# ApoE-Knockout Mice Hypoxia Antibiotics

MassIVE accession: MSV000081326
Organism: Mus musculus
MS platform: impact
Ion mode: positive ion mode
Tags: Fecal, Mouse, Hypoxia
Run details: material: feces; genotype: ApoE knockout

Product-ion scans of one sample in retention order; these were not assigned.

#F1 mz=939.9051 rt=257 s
Ion m/z | INTENSITY
:-: | :-:
165.0916 | 1.00
144.1022 | 0.41
100.0754 | 0.30
100.1131 | 0.18
166.0959 | 0.13
299.1793 | 0.08
179.1062 | 0.07
184.0801 | 0.07
112.1217 | 0.07
332.0720 | 0.07

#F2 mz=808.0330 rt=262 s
Ion m/z | INTENSITY
:-: | :-:
546.3504 | 1.00
487.2791 | 0.94
104.1064 | 0.60
547.3527 | 0.31
488.2812 | 0.25
146.9831 | 0.11
538.3876 | 0.08
105.1117 | 0.08
543.8433 | 0.07
524.3644 | 0.07

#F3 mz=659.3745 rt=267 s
Ion m/z | INTENSITY
:-: | :-:
483.3430 | 1.00
484.3510 | 0.31
659.3663 | 0.12
146.9837 | 0.08
165.0901 | 0.06
199.0232 | 0.06
485.3501 | 0.06
353.2463 | 0.06
481.1442 | 0.06
166.0963 | 0.05

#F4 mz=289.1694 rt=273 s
Ion m/z | INTENSITY
:-: | :-:
198.1162 | 1.00
197.1074 | 0.25
182.0983 | 0.16
199.1191 | 0.11
183.1027 | 0.09
93.0592 | 0.05
106.0631 | 0.04
168.0793 | 0.04
167.0705 | 0.03
180.0801 | 0.03

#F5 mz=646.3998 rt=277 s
Ion m/z | INTENSITY
:-: | :-:
469.3651 | 1.00
470.3670 | 0.32
199.0218 | 0.13
646.3989 | 0.07
165.0908 | 0.06
471.3698 | 0.06
468.3584 | 0.03
627.3831 | 0.02

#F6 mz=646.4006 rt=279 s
Ion m/z | INTENSITY
:-: | :-:
469.3652 | 1.00
470.3675 | 0.33
199.0225 | 0.12
471.3699 | 0.06
646.4016 | 0.05
627.3843 | 0.03
165.0922 | 0.03

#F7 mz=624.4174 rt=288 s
Ion m/z | INTENSITY
:-: | :-:
622.0286 | 1.00
165.0920 | 0.50
540.0054 | 0.11
558.0181 | 0.07
477.9893 | 0.07
393.9722 | 0.05
166.0954 | 0.04
475.9956 | 0.04
413.9785 | 0.04
455.9855 | 0.03

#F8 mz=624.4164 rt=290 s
Ion m/z | INTENSITY
:-: | :-:
622.0286 | 1.00
165.0919 | 0.32
540.0063 | 0.16
558.0160 | 0.06
477.9889 | 0.06
166.0955 | 0.04
393.9718 | 0.04
413.9778 | 0.04
475.9941 | 0.03
415.9714 | 0.03

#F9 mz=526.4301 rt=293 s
Ion m/z | INTENSITY
:-: | :-:
184.0748 | 1.00
133.0869 | 0.27
104.1052 | 0.23
89.0638 | 0.16
327.2035 | 0.15
177.1136 | 0.14
524.3722 | 0.13
328.2019 | 0.12
341.3024 | 0.12
327.1570 | 0.11

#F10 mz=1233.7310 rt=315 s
Ion m/z | INTENSITY
:-: | :-:
366.1389 | 1.00
204.0869 | 0.73
186.0759 | 0.34
367.1441 | 0.18
544.4936 | 0.14
138.0572 | 0.11
187.0855 | 0.10
205.0876 | 0.09
168.0689 | 0.08
126.0526 | 0.07

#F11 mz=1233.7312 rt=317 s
Ion m/z | INTENSITY
:-: | :-:
366.1385 | 1.00
204.0858 | 0.75
186.0774 | 0.59
367.1449 | 0.27
138.0556 | 0.17
168.0682 | 0.16
205.0873 | 0.12
367.1080 | 0.11
144.0632 | 0.09
187.0773 | 0.09

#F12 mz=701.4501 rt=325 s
Ion m/z | INTENSITY
:-: | :-:
373.2104 | 1.00
374.2163 | 0.21
184.0750 | 0.14
371.1947 | 0.03
165.0092 | 0.02
154.9728 | 0.02
187.0136 | 0.02
163.1496 | 0.02

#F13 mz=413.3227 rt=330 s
Ion m/z | INTENSITY
:-: | :-:
413.3247 | 1.00
191.1015 | 0.11
217.1053 | 0.11
217.1581 | 0.09
206.1959 | 0.09
317.7154 | 0.09
256.0637 | 0.08
286.2225 | 0.08
107.0851 | 0.08
149.0855 | 0.08

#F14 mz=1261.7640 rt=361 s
Ion m/z | INTENSITY
:-: | :-:
366.1395 | 1.00
204.0875 | 0.54
186.0776 | 0.31
367.1420 | 0.14
138.0544 | 0.08
126.0547 | 0.08
205.0917 | 0.08
572.5242 | 0.07
168.0658 | 0.06
144.0662 | 0.05

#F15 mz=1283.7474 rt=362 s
Ion m/z | INTENSITY
:-: | :-:
1283.7460 | 1.00
366.1382 | 0.31
204.0835 | 0.20
367.1516 | 0.10
186.0745 | 0.09
315.1898 | 0.09
63.9873 | 0.08
1281.7444 | 0.07
1026.1810 | 0.07
1204.3318 | 0.07

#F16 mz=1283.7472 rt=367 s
Ion m/z | INTENSITY
:-: | :-:
1283.7463 | 1.00
366.1419 | 0.26
204.0875 | 0.25
186.0766 | 0.18
367.1376 | 0.12
435.1019 | 0.09
572.5328 | 0.08
205.0910 | 0.07
126.0635 | 0.07
573.5245 | 0.07

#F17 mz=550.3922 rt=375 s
Ion m/z | INTENSITY
:-: | :-:
165.0925 | 1.00
166.0940 | 0.12
205.1198 | 0.11
219.1377 | 0.09
179.1093 | 0.07
547.5483 | 0.07
107.0872 | 0.07
296.3013 | 0.07
244.2163 | 0.07
264.2508 | 0.06

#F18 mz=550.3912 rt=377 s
Ion m/z | INTENSITY
:-: | :-:
165.0924 | 1.00
166.0928 | 0.23
376.3909 | 0.07
264.2901 | 0.07
425.3828 | 0.07
151.1469 | 0.07
298.2869 | 0.06
272.2708 | 0.06
193.0307 | 0.06
534.4039 | 0.05

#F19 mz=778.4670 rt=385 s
Ion m/z | INTENSITY
:-: | :-:
165.0914 | 1.00
275.0699 | 0.80
184.0733 | 0.60
247.0757 | 0.36
350.1063 | 0.23
276.0752 | 0.20
179.0490 | 0.19
172.0607 | 0.17
166.0965 | 0.13
130.0517 | 0.12

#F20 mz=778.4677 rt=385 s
Ion m/z | INTENSITY
:-: | :-:
165.0916 | 1.00
275.0700 | 0.70
184.0735 | 0.62
179.0495 | 0.31
247.0775 | 0.25
172.0611 | 0.22
350.1009 | 0.14
229.0658 | 0.14
166.0951 | 0.14
276.0725 | 0.12

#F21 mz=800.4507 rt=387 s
Ion m/z | INTENSITY
:-: | :-:
372.0827 | 1.00
184.0755 | 0.49
800.4474 | 0.30
373.0876 | 0.13
185.0723 | 0.10
201.0319 | 0.08
374.0809 | 0.08
165.0914 | 0.07
178.1219 | 0.07
194.0401 | 0.06

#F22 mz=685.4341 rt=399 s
Ion m/z | INTENSITY
:-: | :-:
685.4366 | 1.00
341.1806 | 0.12
497.2810 | 0.11
578.4328 | 0.11
303.0555 | 0.10
239.0933 | 0.10
326.2485 | 0.09
364.1805 | 0.09
609.3890 | 0.09
253.2041 | 0.09

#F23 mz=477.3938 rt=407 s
Ion m/z | INTENSITY
:-: | :-:
258.1854 | 1.00
228.1407 | 0.20
259.1887 | 0.16
109.0997 | 0.13
215.1309 | 0.13
228.1151 | 0.10
275.1542 | 0.10
216.1328 | 0.10
214.1244 | 0.10
148.0828 | 0.09

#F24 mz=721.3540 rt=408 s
Ion m/z | INTENSITY
:-: | :-:
721.3551 | 1.00
184.0750 | 0.11
651.3716 | 0.09
307.1913 | 0.05
607.3983 | 0.05
346.2642 | 0.05
133.0532 | 0.05
652.3327 | 0.04
718.2231 | 0.04
653.4749 | 0.04

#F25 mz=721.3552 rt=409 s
Ion m/z | INTENSITY
:-: | :-:
721.3539 | 1.00
119.0865 | 0.06
133.0693 | 0.06
120.0893 | 0.05
429.7764 | 0.04
587.2832 | 0.04
129.0624 | 0.04
86.0944 | 0.04
162.9081 | 0.03
217.1201 | 0.03

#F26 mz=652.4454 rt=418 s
Ion m/z | INTENSITY
:-: | :-:
218.1550 | 1.00
435.2999 | 0.84
436.3026 | 0.29
219.1575 | 0.15
437.3097 | 0.07
220.1569 | 0.04
178.1238 | 0.03
637.4103 | 0.03
190.1198 | 0.03
436.2290 | 0.02

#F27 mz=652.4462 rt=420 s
Ion m/z | INTENSITY
:-: | :-:
435.2980 | 1.00
218.1561 | 0.63
436.3055 | 0.23
437.3231 | 0.14
219.1587 | 0.12
438.3104 | 0.11
95.0854 | 0.10
435.1559 | 0.10
649.4418 | 0.09
409.2783 | 0.08

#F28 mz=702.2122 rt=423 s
Ion m/z | INTENSITY
:-: | :-:
355.0695 | 1.00
359.0283 | 0.60
223.0634 | 0.50
299.0623 | 0.49
429.0874 | 0.34
356.0707 | 0.33
225.0445 | 0.32
285.0096 | 0.29
167.0557 | 0.26
357.0658 | 0.26

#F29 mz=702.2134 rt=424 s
Ion m/z | INTENSITY
:-: | :-:
355.0698 | 1.00
299.0610 | 0.70
223.0644 | 0.61
356.0689 | 0.54
359.0289 | 0.54
357.0688 | 0.34
285.0099 | 0.33
225.0453 | 0.33
371.1014 | 0.28
167.0569 | 0.28

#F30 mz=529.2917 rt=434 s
Ion m/z | INTENSITY
:-: | :-:
142.9387 | 1.00
160.9532 | 0.12
527.4089 | 0.11
137.1314 | 0.10
495.0871 | 0.08
143.9429 | 0.08
144.9361 | 0.08
161.1314 | 0.07
405.3719 | 0.07
526.4472 | 0.07
